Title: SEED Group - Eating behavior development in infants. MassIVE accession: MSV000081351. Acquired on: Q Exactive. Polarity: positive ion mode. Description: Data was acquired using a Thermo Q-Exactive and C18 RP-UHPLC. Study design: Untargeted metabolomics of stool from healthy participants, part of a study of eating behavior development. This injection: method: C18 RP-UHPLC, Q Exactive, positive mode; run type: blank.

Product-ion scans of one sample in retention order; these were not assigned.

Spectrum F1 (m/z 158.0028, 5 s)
mz: 125.0025, y: 100
mz: 106.9919, y: 48
mz: 97.0076, y: 44
mz: 128.9506, y: 12
mz: 55.9348, y: 11
mz: 78.9971, y: 10
mz: 146.9613, y: 6
mz: 135.9453, y: 6
mz: 153.9559, y: 3
mz: 88.9684, y: 3
mz: 125.9609, y: 3
mz: 90.9476, y: 3
mz: 72.9373, y: 2
mz: 107.9503, y: 2

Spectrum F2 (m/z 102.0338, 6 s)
mz: 56.9652, y: 100
mz: 79.0180, y: 53
mz: 84.9597, y: 26
mz: 88.0231, y: 24
mz: 97.0075, y: 20
mz: 70.0128, y: 9
mz: 78.9972, y: 4
mz: 60.0448, y: 3
mz: 85.0284, y: 3
mz: 55.0547, y: 2
mz: 60.9580, y: 2

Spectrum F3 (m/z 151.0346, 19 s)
mz: 128.0191, y: 100
mz: 100.0242, y: 56
mz: 105.0032, y: 30
mz: 118.0348, y: 20
mz: 146.0297, y: 17
mz: 86.9926, y: 12
mz: 84.9597, y: 11
mz: 110.0084, y: 10
mz: 82.0138, y: 9
mz: 129.0201, y: 9
mz: 123.0137, y: 6
mz: 68.9823, y: 6
mz: 101.0250, y: 4
mz: 113.9636, y: 4
mz: 122.0192, y: 3
mz: 102.9701, y: 3
mz: 56.0499, y: 2
mz: 104.0527, y: 2

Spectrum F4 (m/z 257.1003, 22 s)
mz: 234.9513, y: 100
mz: 257.1004, y: 58
mz: 252.9620, y: 6
mz: 84.9584, y: 5
mz: 216.9516, y: 4
mz: 232.9278, y: 3
mz: 89.0583, y: 3
mz: 210.9847, y: 2
mz: 176.9385, y: 2

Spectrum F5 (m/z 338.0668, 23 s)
mz: 297.0398, y: 100
mz: 315.0502, y: 77
mz: 315.8848, y: 21
mz: 338.0669, y: 20
mz: 314.9268, y: 10
mz: 320.9001, y: 9
mz: 298.0429, y: 8
mz: 297.8737, y: 6
mz: 286.9323, y: 5
mz: 162.9924, y: 5
mz: 316.0513, y: 5
mz: 291.8965, y: 4
mz: 296.9156, y: 4
mz: 267.0280, y: 4
mz: 202.9876, y: 4
mz: 279.0284, y: 3
mz: 269.0439, y: 3
mz: 84.9597, y: 3
mz: 171.9931, y: 3

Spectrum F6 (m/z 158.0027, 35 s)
mz: 125.0024, y: 100
mz: 106.9918, y: 47
mz: 97.0075, y: 44
mz: 78.9971, y: 9
mz: 128.9505, y: 9
mz: 55.9348, y: 7
mz: 146.9612, y: 5
mz: 135.9452, y: 4
mz: 153.9558, y: 3

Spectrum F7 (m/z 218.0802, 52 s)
mz: 200.1280, y: 100
mz: 194.9434, y: 47
mz: 84.9598, y: 42
mz: 191.9411, y: 39
mz: 218.0807, y: 26
mz: 200.9465, y: 23
mz: 149.0119, y: 14
mz: 200.1646, y: 10
mz: 200.9259, y: 10
mz: 102.9701, y: 10
mz: 182.9353, y: 9
mz: 180.9319, y: 9
mz: 56.9652, y: 8
mz: 192.9407, y: 8
mz: 131.0011, y: 7
mz: 190.0860, y: 6
mz: 201.9455, y: 6
mz: 191.0226, y: 6
mz: 177.0067, y: 6
mz: 88.9526, y: 5
mz: 208.9260, y: 5
mz: 205.9392, y: 5
mz: 200.0705, y: 5
mz: 162.9205, y: 5
mz: 199.9969, y: 5
mz: 173.0118, y: 4
mz: 172.9522, y: 4
mz: 195.9436, y: 4

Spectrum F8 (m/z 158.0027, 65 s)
mz: 125.0024, y: 100
mz: 106.9918, y: 46
mz: 97.0075, y: 44
mz: 78.9971, y: 9
mz: 128.9505, y: 8
mz: 55.9348, y: 7
mz: 146.9612, y: 5
mz: 135.9452, y: 4
mz: 153.9557, y: 2

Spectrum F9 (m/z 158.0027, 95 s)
mz: 125.0023, y: 100
mz: 97.0075, y: 44
mz: 106.9918, y: 44
mz: 78.9971, y: 9
mz: 55.9348, y: 7
mz: 128.9505, y: 7
mz: 146.9611, y: 5
mz: 135.9452, y: 3
mz: 153.9557, y: 2
mz: 84.9597, y: 2

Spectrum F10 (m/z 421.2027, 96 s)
mz: 227.2007, y: 100
mz: 421.2010, y: 97
mz: 380.9019, y: 32
mz: 398.9141, y: 7
mz: 374.8501, y: 6

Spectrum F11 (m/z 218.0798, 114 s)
mz: 200.1279, y: 100
mz: 84.9597, y: 47
mz: 194.9434, y: 41
mz: 191.9410, y: 33
mz: 218.0808, y: 31
mz: 200.9467, y: 26
mz: 149.0119, y: 16
mz: 182.9361, y: 13
mz: 200.9256, y: 13
mz: 200.1647, y: 10
mz: 180.9309, y: 10
mz: 102.9703, y: 10
mz: 177.0072, y: 8
mz: 131.0013, y: 8
mz: 190.0854, y: 8
mz: 56.9652, y: 7
mz: 199.9969, y: 7
mz: 192.9408, y: 6
mz: 208.9261, y: 6
mz: 120.9807, y: 6
mz: 88.9526, y: 6
mz: 172.9522, y: 5
mz: 167.0226, y: 5
mz: 195.9427, y: 5
mz: 173.0124, y: 5
mz: 162.9206, y: 5
mz: 191.0227, y: 5
mz: 201.1308, y: 4

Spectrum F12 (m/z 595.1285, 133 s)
mz: 317.0463, y: 100
mz: 371.0697, y: 15
mz: 485.3003, y: 15
mz: 344.0531, y: 12
mz: 353.0580, y: 10
mz: 279.0898, y: 4
mz: 486.3064, y: 4
mz: 318.0492, y: 4
mz: 204.0424, y: 3
mz: 128.8943, y: 3
mz: 335.0482, y: 3
mz: 550.9460, y: 3
mz: 453.1198, y: 3
mz: 301.0716, y: 3
mz: 143.1469, y: 2
mz: 444.3532, y: 2
mz: 426.7614, y: 2
mz: 237.0455, y: 2
mz: 109.0147, y: 2
mz: 73.8908, y: 2
mz: 113.0908, y: 2

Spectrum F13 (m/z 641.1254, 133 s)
mz: 371.0698, y: 100
mz: 353.0591, y: 88
mz: 363.0432, y: 53
mz: 335.0486, y: 33
mz: 613.1338, y: 16
mz: 595.1172, y: 13
mz: 381.0549, y: 12
mz: 208.0394, y: 9
mz: 354.0621, y: 7
mz: 226.0494, y: 6
mz: 372.0725, y: 6
mz: 317.0378, y: 6
mz: 381.0076, y: 3
mz: 363.0005, y: 3
mz: 596.1301, y: 3
mz: 279.0916, y: 3
mz: 323.0556, y: 2
mz: 364.0467, y: 2

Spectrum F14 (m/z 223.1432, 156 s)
mz: 176.9805, y: 100
mz: 199.9964, y: 89
mz: 194.9909, y: 18
mz: 155.9748, y: 14
mz: 84.9598, y: 13
mz: 113.9636, y: 9
mz: 223.1441, y: 9
mz: 201.0090, y: 9
mz: 159.9689, y: 8
mz: 200.9707, y: 8
mz: 174.9841, y: 8
mz: 181.1333, y: 8
mz: 181.9860, y: 8
mz: 195.1495, y: 7
mz: 141.9585, y: 7
mz: 177.9565, y: 6
mz: 177.9796, y: 5
mz: 182.9962, y: 5
mz: 136.1119, y: 4
mz: 177.0063, y: 4
mz: 194.1176, y: 4
mz: 138.0548, y: 4
mz: 131.9741, y: 4
mz: 182.9023, y: 4
mz: 148.1120, y: 3
mz: 158.9699, y: 3
mz: 56.9652, y: 3
mz: 156.9824, y: 3

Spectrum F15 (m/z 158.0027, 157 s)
mz: 125.0023, y: 100
mz: 106.9918, y: 45
mz: 97.0075, y: 44
mz: 78.9971, y: 9
mz: 128.9505, y: 3
mz: 55.9348, y: 3

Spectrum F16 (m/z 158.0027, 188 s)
mz: 125.0024, y: 100
mz: 97.0075, y: 45
mz: 106.9918, y: 44
mz: 78.9971, y: 8
mz: 128.9505, y: 2

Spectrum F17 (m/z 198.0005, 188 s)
mz: 174.9848, y: 100
mz: 198.0007, y: 33
mz: 125.0024, y: 14
mz: 156.9743, y: 8
mz: 106.9918, y: 7
mz: 158.0027, y: 6
mz: 84.9597, y: 5
mz: 179.9902, y: 4
mz: 176.0131, y: 4
mz: 175.9553, y: 3
mz: 97.0075, y: 3
mz: 175.9841, y: 3
mz: 184.9604, y: 2

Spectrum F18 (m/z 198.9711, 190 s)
mz: 174.9848, y: 100
mz: 125.0024, y: 71
mz: 158.0028, y: 31
mz: 106.9918, y: 30
mz: 176.0131, y: 16
mz: 84.9597, y: 16
mz: 176.9804, y: 15
mz: 97.0075, y: 12
mz: 175.9553, y: 11
mz: 175.9841, y: 9
mz: 156.9743, y: 8
mz: 184.9606, y: 6
mz: 179.9899, y: 4
mz: 74.0966, y: 4
mz: 128.9505, y: 3
mz: 102.9701, y: 3
mz: 166.9494, y: 2
mz: 146.9611, y: 2
mz: 194.9911, y: 2
mz: 170.1175, y: 2

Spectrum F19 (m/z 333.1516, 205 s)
mz: 333.1518, y: 100
mz: 227.2004, y: 33
mz: 135.0027, y: 29
mz: 84.9597, y: 3
mz: 330.8922, y: 3
mz: 310.3778, y: 3
mz: 302.8934, y: 3
mz: 149.0610, y: 3
mz: 319.3832, y: 3
mz: 89.0603, y: 3
mz: 321.2141, y: 3
mz: 71.0856, y: 3
mz: 188.0878, y: 3
mz: 287.9162, y: 2
mz: 118.0060, y: 2
mz: 185.0603, y: 2
mz: 108.0032, y: 2
mz: 89.9266, y: 2

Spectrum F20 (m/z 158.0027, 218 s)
mz: 125.0023, y: 100
mz: 97.0075, y: 44
mz: 106.9918, y: 44
mz: 78.9971, y: 8

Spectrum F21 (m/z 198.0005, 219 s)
mz: 174.9848, y: 100
mz: 198.0007, y: 37
mz: 125.0024, y: 23
mz: 106.9918, y: 11
mz: 158.0028, y: 10
mz: 156.9742, y: 7
mz: 176.0131, y: 6
mz: 84.9597, y: 6
mz: 179.9901, y: 4
mz: 97.0074, y: 4
mz: 175.9554, y: 4
mz: 175.9839, y: 3
mz: 184.9607, y: 2

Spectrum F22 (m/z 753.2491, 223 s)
mz: 423.0805, y: 100
mz: 279.0384, y: 23
mz: 261.0273, y: 20
mz: 219.0186, y: 11
mz: 201.0065, y: 10
mz: 243.0173, y: 9
mz: 285.0292, y: 8
mz: 381.0682, y: 8
mz: 441.0905, y: 8
mz: 170.9962, y: 8
mz: 558.6337, y: 7
mz: 581.6041, y: 6
mz: 83.8685, y: 5
mz: 270.7151, y: 5
mz: 129.8867, y: 5
mz: 290.2785, y: 5
mz: 97.9713, y: 5
mz: 50.9153, y: 4

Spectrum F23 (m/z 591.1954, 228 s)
mz: 279.0379, y: 100
mz: 321.0487, y: 87
mz: 243.0172, y: 65
mz: 201.0068, y: 58
mz: 261.0276, y: 48
mz: 297.0487, y: 38
mz: 219.0179, y: 29
mz: 158.9960, y: 23
mz: 143.0016, y: 21
mz: 98.9752, y: 20
mz: 170.9963, y: 15
mz: 161.0120, y: 14
mz: 189.0067, y: 13
mz: 177.0067, y: 13
mz: 471.1527, y: 11
mz: 182.9961, y: 10
mz: 89.0595, y: 6
mz: 116.9857, y: 5
mz: 322.0483, y: 4
mz: 87.0443, y: 4
mz: 554.8176, y: 3
mz: 133.0854, y: 3
mz: 124.1193, y: 3
mz: 80.9541, y: 3

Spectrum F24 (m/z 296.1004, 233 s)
mz: 232.9279, y: 100
mz: 250.9383, y: 59
mz: 204.9331, y: 22
mz: 84.9597, y: 16
mz: 214.9171, y: 15
mz: 176.9383, y: 12
mz: 158.9277, y: 10
mz: 186.9223, y: 8
mz: 222.9438, y: 8
mz: 219.0178, y: 6
mz: 85.0284, y: 5
mz: 69.0337, y: 4
mz: 97.0282, y: 4
mz: 201.0068, y: 4
mz: 98.9753, y: 4
mz: 194.9487, y: 3
mz: 147.1164, y: 2
mz: 285.1004, y: 2
mz: 158.9959, y: 2
mz: 255.9436, y: 2
mz: 200.0435, y: 2
mz: 127.0391, y: 2
mz: 254.9142, y: 2
mz: 116.9859, y: 2
mz: 182.0339, y: 2
mz: 102.9702, y: 2
mz: 245.9101, y: 2

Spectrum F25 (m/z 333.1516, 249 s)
mz: 333.1516, y: 100
mz: 227.2006, y: 35
mz: 135.0025, y: 30
mz: 149.0597, y: 10
mz: 236.9663, y: 3
mz: 79.0730, y: 2
mz: 90.9760, y: 2
mz: 82.0195, y: 2

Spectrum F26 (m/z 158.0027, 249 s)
mz: 125.0024, y: 100
mz: 97.0075, y: 44
mz: 106.9918, y: 43
mz: 78.9971, y: 7
mz: 84.9596, y: 2

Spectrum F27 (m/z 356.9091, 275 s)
mz: 90.9765, y: 100
mz: 220.9342, y: 68
mz: 288.9195, y: 18
mz: 309.9049, y: 4
mz: 310.9017, y: 4
mz: 291.8942, y: 3
mz: 327.8871, y: 3
mz: 84.9598, y: 3
mz: 328.8852, y: 3
mz: 89.0597, y: 3
mz: 292.8952, y: 3
mz: 289.8896, y: 3
mz: 259.8560, y: 3
mz: 244.0808, y: 3
mz: 95.0854, y: 2
mz: 133.0856, y: 2
mz: 55.0762, y: 2

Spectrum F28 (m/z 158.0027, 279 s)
mz: 125.0024, y: 100
mz: 97.0075, y: 44
mz: 106.9918, y: 41
mz: 78.9971, y: 8
mz: 102.0912, y: 6
mz: 112.1119, y: 3
mz: 84.9597, y: 3

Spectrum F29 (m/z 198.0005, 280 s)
mz: 174.9848, y: 100
mz: 125.0024, y: 57
mz: 198.0007, y: 39
mz: 106.9918, y: 25
mz: 158.0027, y: 25
mz: 176.0130, y: 16
mz: 84.9597, y: 10
mz: 97.0075, y: 8
mz: 156.9744, y: 8
mz: 175.9553, y: 7
mz: 184.9602, y: 4
mz: 170.1177, y: 4
mz: 179.9909, y: 4
mz: 175.9837, y: 3
mz: 163.9630, y: 3
mz: 102.9699, y: 3
mz: 180.1021, y: 2
mz: 179.1178, y: 2
mz: 166.9500, y: 2
mz: 78.9971, y: 2

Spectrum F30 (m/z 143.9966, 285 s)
mz: 84.9597, y: 100
mz: 79.0180, y: 67
mz: 121.9660, y: 37
mz: 88.0231, y: 35
mz: 102.9701, y: 21
mz: 56.9652, y: 10
mz: 120.0235, y: 10
mz: 70.0128, y: 10
mz: 122.0191, y: 9
mz: 120.9807, y: 8
mz: 62.9294, y: 6
mz: 103.9554, y: 4
mz: 98.0963, y: 4
mz: 99.0440, y: 3
mz: 97.0075, y: 3
mz: 81.0144, y: 2
